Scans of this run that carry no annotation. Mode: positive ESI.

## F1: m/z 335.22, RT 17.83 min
    207.185	7%
    208.047	4%
    261.119	3%
    271.137	15%
    272.981	5%
    275.244	7%
    279.107	3%
    289.141	13%
    291.149	5%
    299.255	14%
    302.972	4%
    307.020	4%
    317.053	100%
    318.097	3%

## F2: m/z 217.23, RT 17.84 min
    127.158	10%
    147.137	18%
    157.071	18%
    159.051	15%
    161.095	15%
    170.990	24%
    172.047	14%
    173.047	25%
    175.038	39%
    180.955	9%
    189.056	49%
    197.002	7%
    199.068	100%
    200.204	7%

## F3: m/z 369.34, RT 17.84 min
    172.139	26%
    242.960	3%
    269.048	3%
    277.265	3%
    305.147	3%
    309.212	4%
    315.255	3%
    323.187	5%
    325.120	4%
    333.164	15%
    337.273	3%
    341.400	9%
    351.181	100%
    352.182	8%

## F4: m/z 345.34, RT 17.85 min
    172.153	64%
    173.082	69%
    174.121	53%
    267.187	4%
    281.217	8%
    285.074	8%
    289.163	4%
    299.128	15%
    301.216	4%
    303.200	7%
    309.250	6%
    317.151	9%
    327.094	100%
    328.102	13%

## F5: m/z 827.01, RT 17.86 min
    480.742	37%
    606.748	30%
    699.139	39%
    727.366	21%
    745.004	29%
    762.446	18%
    765.159	25%
    766.793	29%
    773.209	31%
    782.385	45%
    791.386	39%
    808.017	18%
    808.820	100%
    809.353	51%

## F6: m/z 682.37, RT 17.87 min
    307.118	8%
    535.003	7%
    544.302	16%
    600.992	7%
    621.287	21%
    635.670	14%
    636.260	15%
    638.152	15%
    644.248	7%
    645.102	14%
    646.365	23%
    663.340	11%
    664.236	100%
    665.091	59%

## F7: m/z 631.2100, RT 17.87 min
    503.387	16%
    504.075	10%
    528.827	8%
    551.178	11%
    567.151	12%
    569.404	17%
    577.265	13%
    584.484	9%
    585.371	9%
    586.262	12%
    595.297	30%
    599.023	10%
    612.228	23%
    613.110	100%

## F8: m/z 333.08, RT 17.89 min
    191.219	3%
    233.243	4%
    259.031	7%
    269.240	8%
    271.039	8%
    273.170	13%
    287.110	24%
    289.114	4%
    290.293	4%
    297.195	14%
    303.286	3%
    305.107	12%
    314.189	17%
    315.112	100%

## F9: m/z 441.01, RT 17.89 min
    269.176	8%
    295.109	8%
    313.197	7%
    369.291	7%
    377.107	8%
    395.157	29%
    396.183	14%
    397.118	18%
    404.223	7%
    404.923	17%
    408.430	9%
    419.151	16%
    422.139	46%
    423.140	100%

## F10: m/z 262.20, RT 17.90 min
    100.089	4%
    156.030	50%
    171.061	2%
    174.110	6%
    200.059	100%
    201.971	3%
    206.041	3%
    216.118	9%
    219.067	3%
    220.026	12%
    226.114	4%
    234.185	4%
    243.996	35%
    245.128	5%

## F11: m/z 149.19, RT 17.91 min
    80.884	2%
    93.000	16%
    106.076	4%
    106.987	63%
    108.031	16%
    121.055	100%
    130.991	54%
    133.075	7%

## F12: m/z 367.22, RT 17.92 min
    196.201	3%
    266.980	3%
    293.088	3%
    295.130	5%
    303.197	4%
    307.129	3%
    313.116	11%
    321.243	7%
    323.234	4%
    325.053	4%
    331.121	71%
    335.002	3%
    348.894	100%
    349.789	3%

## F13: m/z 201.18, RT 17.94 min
    81.074	2%
    82.959	8%
    95.027	4%
    97.007	4%
    109.008	13%
    145.081	3%
    158.968	6%
    165.033	46%
    169.189	2%
    173.100	8%
    183.030	100%

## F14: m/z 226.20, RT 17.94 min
    83.920	3%
    99.991	100%
    100.949	88%
    143.168	9%
    144.145	9%
    165.042	2%
    165.974	3%
    179.979	3%
    183.924	2%
    184.930	3%
    198.046	4%
    208.019	23%
    209.043	6%

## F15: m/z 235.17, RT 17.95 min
    132.891	4%
    147.096	5%
    151.053	3%
    161.067	4%
    163.186	8%
    165.021	8%
    173.209	3%
    175.071	15%
    177.086	11%
    179.066	33%
    189.119	13%
    191.095	70%
    193.188	14%
    217.109	100%

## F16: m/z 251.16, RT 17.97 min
    173.084	5%
    175.031	4%
    179.203	4%
    191.078	8%
    192.987	3%
    201.099	51%
    202.191	3%
    205.015	13%
    207.145	4%
    209.075	12%
    215.084	7%
    223.083	6%
    233.071	100%
    234.065	4%

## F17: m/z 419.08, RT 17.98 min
    243.138	4%
    291.053	35%
    354.984	4%
    373.359	6%
    376.089	3%
    382.344	4%
    383.159	8%
    388.996	11%
    390.021	3%
    400.270	11%
    401.089	27%
    403.136	15%
    403.984	100%
    405.072	28%

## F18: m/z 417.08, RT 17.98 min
    289.157	4%
    323.061	3%
    353.350	4%
    357.236	3%
    359.242	3%
    371.154	6%
    373.206	4%
    381.158	8%
    387.032	10%
    398.067	10%
    399.097	32%
    401.007	9%
    402.079	100%
    402.978	22%

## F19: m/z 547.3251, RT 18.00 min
    197.124	7%
    215.075	32%
    233.196	58%
    251.041	17%
    260.995	9%
    269.074	16%
    419.202	19%
    447.369	7%
    487.271	12%
    501.083	16%
    503.376	8%
    511.098	24%
    529.105	100%
    530.086	11%

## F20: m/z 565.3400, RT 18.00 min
    401.202	5%
    459.104	7%
    469.124	8%
    500.936	10%
    501.933	6%
    503.287	11%
    519.201	13%
    520.177	8%
    521.120	13%
    529.126	32%
    530.428	10%
    546.658	9%
    547.223	100%
    548.206	30%

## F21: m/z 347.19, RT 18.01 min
    174.222	8%
    214.165	7%
    255.110	3%
    269.101	5%
    283.210	4%
    287.165	9%
    297.213	4%
    301.222	12%
    302.305	4%
    303.157	5%
    311.139	19%
    315.084	6%
    319.257	3%
    329.122	100%

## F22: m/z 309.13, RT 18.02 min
    223.054	9%
    245.014	4%
    249.159	8%
    251.227	3%
    253.039	4%
    263.111	12%
    265.180	4%
    266.103	3%
    267.193	4%
    273.130	19%
    281.227	4%
    290.154	19%
    291.053	100%
    292.046	5%

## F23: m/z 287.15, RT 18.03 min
    112.937	28%
    197.211	4%
    199.185	6%
    212.952	3%
    227.107	6%
    231.136	3%
    241.057	11%
    242.154	7%
    243.072	4%
    245.099	8%
    251.023	10%
    254.960	17%
    259.122	4%
    269.086	100%

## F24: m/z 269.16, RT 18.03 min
    121.002	8%
    147.037	10%
    175.126	6%
    178.980	9%
    183.074	7%
    195.126	6%
    201.132	19%
    213.122	5%
    219.218	7%
    223.100	9%
    227.211	7%
    233.176	13%
    241.167	7%
    251.086	100%

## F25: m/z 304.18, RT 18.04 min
    112.918	100%
    201.180	4%
    243.061	3%
    244.231	3%
    257.316	4%
    258.207	11%
    259.187	3%
    260.111	4%
    262.143	5%
    267.211	5%
    268.190	7%
    275.207	3%
    285.223	16%
    286.999	65%

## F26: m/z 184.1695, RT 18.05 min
    70.035	4%
    70.945	3%
    84.083	2%
    85.976	100%
    110.070	3%
    111.971	65%
    123.931	4%
    127.954	12%
    142.029	14%
    166.105	19%

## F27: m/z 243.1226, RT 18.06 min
    112.969	9%
    171.989	3%
    173.181	3%
    183.077	4%
    197.074	13%
    198.998	7%
    201.074	8%
    201.850	4%
    207.066	11%
    210.975	5%
    215.059	16%
    224.068	7%
    225.026	100%
    226.138	16%

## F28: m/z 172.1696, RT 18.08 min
    59.907	3%
    116.028	40%
    130.062	100%

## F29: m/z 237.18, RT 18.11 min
    122.973	4%
    147.065	17%
    149.087	12%
    151.121	7%
    163.122	6%
    165.089	16%
    176.977	8%
    181.041	2%
    191.043	8%
    193.174	2%
    195.184	4%
    201.043	7%
    209.117	5%
    219.095	100%

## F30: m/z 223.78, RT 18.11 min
    149.033	5%
    151.041	9%
    162.980	76%
    164.021	12%
    164.979	9%
    172.065	10%
    176.965	33%
    177.991	7%
    181.078	8%
    182.898	6%
    195.014	7%
    196.192	5%
    205.084	100%
    206.004	26%

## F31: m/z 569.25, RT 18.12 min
    223.142	8%
    369.157	90%
    370.279	10%
    397.937	2%
    423.244	100%
    424.064	13%
    441.205	10%
    522.986	2%
    525.039	6%
    532.568	2%
    533.141	6%
    551.140	18%
    551.974	4%
    559.682	3%

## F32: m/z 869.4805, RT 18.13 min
    275.157	8%
    468.188	14%
    646.765	11%
    655.234	9%
    656.449	14%
    664.472	13%
    665.106	10%
    674.260	29%
    833.993	14%
    834.828	14%
    835.420	8%
    842.157	18%
    851.418	59%
    852.320	100%

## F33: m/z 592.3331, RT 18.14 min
    201.040	52%
    328.942	4%
    401.086	91%
    440.268	5%
    465.083	4%
    521.116	5%
    529.159	100%
    543.227	7%
    547.026	17%
    548.494	7%
    555.980	9%
    557.003	6%
    574.131	27%
    575.155	24%

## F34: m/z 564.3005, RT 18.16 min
    201.169	25%
    279.177	3%
    401.160	24%
    501.003	4%
    505.331	4%
    519.144	8%
    520.088	5%
    522.447	4%
    527.624	7%
    528.258	4%
    529.100	40%
    545.223	4%
    546.236	23%
    547.008	100%

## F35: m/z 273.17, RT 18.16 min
    108.996	14%
    126.975	100%
    128.891	21%
    147.047	5%
    201.114	9%
    209.155	6%
    211.047	6%
    213.120	13%
    219.247	6%
    227.078	24%
    236.986	15%
    241.095	6%
    245.228	19%
    255.140	97%

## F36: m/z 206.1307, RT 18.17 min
    80.914	7%
    95.010	7%
    96.918	9%
    100.062	6%
    106.986	14%
    109.050	9%
    110.986	9%
    114.027	9%
    135.034	64%
    152.999	100%
    164.061	5%
    170.111	57%
    178.030	7%
    188.117	29%

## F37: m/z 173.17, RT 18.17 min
    59.890	3%
    116.019	24%
    116.998	23%
    130.057	34%
    131.060	100%
    131.844	38%
    145.035	7%
    155.057	9%
    158.141	2%

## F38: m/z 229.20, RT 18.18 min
    98.985	2%
    130.066	89%
    131.033	100%
    187.083	2%
    201.131	3%
    211.031	13%

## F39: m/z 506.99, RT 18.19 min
    305.012	36%
    378.273	11%
    379.397	9%
    443.168	26%
    444.280	11%
    448.487	8%
    453.236	9%
    460.060	10%
    461.289	29%
    462.255	12%
    470.085	9%
    471.162	35%
    488.182	38%
    489.133	100%

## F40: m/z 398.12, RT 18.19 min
    139.054	16%
    252.183	8%
    310.227	6%
    323.181	4%
    324.389	7%
    334.999	11%
    352.094	5%
    353.232	11%
    362.277	10%
    363.049	5%
    365.247	3%
    379.075	16%
    380.075	100%
    381.066	6%

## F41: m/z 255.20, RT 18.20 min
    130.078	6%
    153.133	4%
    172.959	3%
    181.108	5%
    183.113	3%
    184.979	5%
    195.049	15%
    196.184	4%
    197.007	6%
    209.044	8%
    211.099	5%
    213.172	10%
    227.140	8%
    237.082	100%

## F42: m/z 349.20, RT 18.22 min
    221.208	4%
    247.089	4%
    257.168	6%
    261.153	3%
    265.098	5%
    267.063	4%
    275.190	5%
    277.163	4%
    285.019	9%
    289.094	6%
    303.131	16%
    313.053	14%
    321.205	4%
    331.061	100%

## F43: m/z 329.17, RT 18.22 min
    156.999	5%
    175.108	5%
    193.006	7%
    255.085	4%
    265.135	6%
    269.221	4%
    283.017	23%
    284.176	7%
    285.083	10%
    293.015	14%
    297.230	5%
    301.150	8%
    311.160	100%
    312.010	8%

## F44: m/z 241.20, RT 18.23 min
    124.949	8%
    127.992	18%
    129.045	28%
    130.047	69%
    131.050	100%
    177.214	17%
    181.015	4%
    183.082	7%
    195.095	11%
    199.149	6%
    205.093	10%
    213.213	6%
    223.081	85%
    223.851	4%

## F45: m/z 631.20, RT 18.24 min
    333.063	8%
    373.303	9%
    437.140	7%
    503.304	11%
    542.733	7%
    551.001	12%
    569.212	12%
    570.510	7%
    587.321	11%
    595.266	19%
    599.170	7%
    604.082	9%
    612.586	15%
    613.246	100%

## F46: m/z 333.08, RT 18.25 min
    187.097	4%
    251.013	4%
    257.244	4%
    259.102	7%
    269.225	7%
    271.146	10%
    273.154	11%
    287.136	22%
    288.253	4%
    289.110	8%
    297.227	16%
    304.976	10%
    314.146	14%
    315.121	100%

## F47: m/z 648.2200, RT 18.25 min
    232.165	13%
    305.066	16%
    323.186	16%
    450.710	15%
    468.714	13%
    563.912	10%
    583.736	16%
    603.430	33%
    611.365	17%
    612.823	30%
    629.287	49%
    630.195	100%
    630.908	12%
    639.914	13%

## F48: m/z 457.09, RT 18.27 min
    275.115	8%
    293.150	23%
    311.229	15%
    329.060	50%
    330.085	7%
    392.945	9%
    399.220	8%
    411.041	15%
    412.188	9%
    413.201	6%
    421.119	26%
    438.207	22%
    439.006	100%
    439.997	9%

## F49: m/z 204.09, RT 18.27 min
    83.926	2%
    126.002	53%
    138.089	13%
    143.990	6%
    148.030	4%
    158.074	4%
    161.144	3%
    161.955	9%
    167.918	35%
    176.012	8%
    185.934	100%
    186.932	6%

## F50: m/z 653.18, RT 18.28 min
    428.139	3%
    447.400	3%
    465.107	4%
    492.139	3%
    525.171	100%
    525.706	11%
    571.101	3%
    573.387	3%
    591.376	5%
    592.119	4%
    617.127	5%
    623.026	5%
    634.391	10%
    635.209	31%

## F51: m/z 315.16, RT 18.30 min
    133.036	44%
    145.119	8%
    157.050	8%
    160.988	7%
    170.990	8%
    172.994	9%
    189.076	28%
    194.997	17%
    198.985	23%
    217.049	100%
    269.111	14%
    279.096	7%
    297.109	43%
    315.159	9%

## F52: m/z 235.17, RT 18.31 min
    83.011	10%
    149.087	13%
    151.056	8%
    161.112	8%
    175.041	16%
    177.142	9%
    179.137	33%
    189.095	16%
    191.090	8%
    193.122	17%
    199.176	9%
    207.103	24%
    217.027	100%
    217.869	10%

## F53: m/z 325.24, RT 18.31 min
    197.929	4%
    216.954	4%
    251.062	4%
    261.074	7%
    265.053	9%
    268.013	15%
    269.132	83%
    278.981	7%
    281.229	6%
    283.116	4%
    289.194	19%
    297.059	7%
    307.159	100%
    308.087	6%

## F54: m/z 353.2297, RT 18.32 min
    225.009	4%
    257.136	4%
    263.136	3%
    279.157	4%
    291.179	4%
    293.042	5%
    307.204	12%
    307.887	4%
    314.965	5%
    317.205	12%
    325.095	4%
    334.082	5%
    335.074	100%
    335.922	3%

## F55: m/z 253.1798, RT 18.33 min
    124.984	3%
    143.057	4%
    149.027	3%
    175.087	2%
    189.087	4%
    193.132	17%
    195.183	3%
    197.153	3%
    207.035	15%
    210.997	2%
    217.152	7%
    225.105	3%
    235.085	100%

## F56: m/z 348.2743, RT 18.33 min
    174.162	9%
    214.132	22%
    221.168	5%
    258.183	4%
    266.074	6%
    284.091	10%
    302.229	15%
    303.144	12%
    304.293	4%
    313.087	5%
    320.226	4%
    329.226	5%
    330.121	100%
    331.047	63%

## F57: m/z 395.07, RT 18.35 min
    150.939	11%
    169.085	39%
    174.986	8%
    193.133	8%
    207.029	10%
    235.106	26%
    253.130	31%
    267.133	100%
    331.353	6%
    349.025	7%
    351.159	6%
    359.089	12%
    376.260	16%
    377.046	72%

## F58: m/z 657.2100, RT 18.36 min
    413.146	35%
    435.149	11%
    493.375	8%
    506.205	18%
    529.366	10%
    539.169	11%
    571.271	9%
    572.241	11%
    577.213	10%
    592.913	11%
    613.351	15%
    621.378	10%
    638.517	48%
    639.243	100%

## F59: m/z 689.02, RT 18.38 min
    403.168	11%
    561.377	14%
    609.357	16%
    615.361	11%
    617.363	12%
    625.214	17%
    643.450	36%
    645.217	14%
    652.051	30%
    653.078	37%
    656.323	26%
    669.848	20%
    670.352	32%
    671.098	100%

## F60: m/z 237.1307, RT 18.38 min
    166.082	7%
    177.069	29%
    177.971	100%
    186.140	4%
    187.056	16%
    191.011	7%
    192.015	43%
    210.167	3%
    220.115	84%

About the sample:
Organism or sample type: Ircinia campana
Instrument: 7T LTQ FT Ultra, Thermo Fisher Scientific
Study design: Dissolved organic matter in reef seawater was profiled to test how sponge metabolism changes its composition. Seawater entering (inhalant) and exiting (exhalent) two Caribbean sponge species was compared with off reef seawater.
Setting: near-shore hard bottom reef
Method: reverse phase LC, positive ESI, FT-ICR
Material: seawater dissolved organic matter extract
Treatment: exhalent seawater
Dataset: MetaboLights MTBLS281 - GNPS Sponge exhalent seawater contains a unique chemical profile of dissolved organic matter
Tags: Coral reef sea water
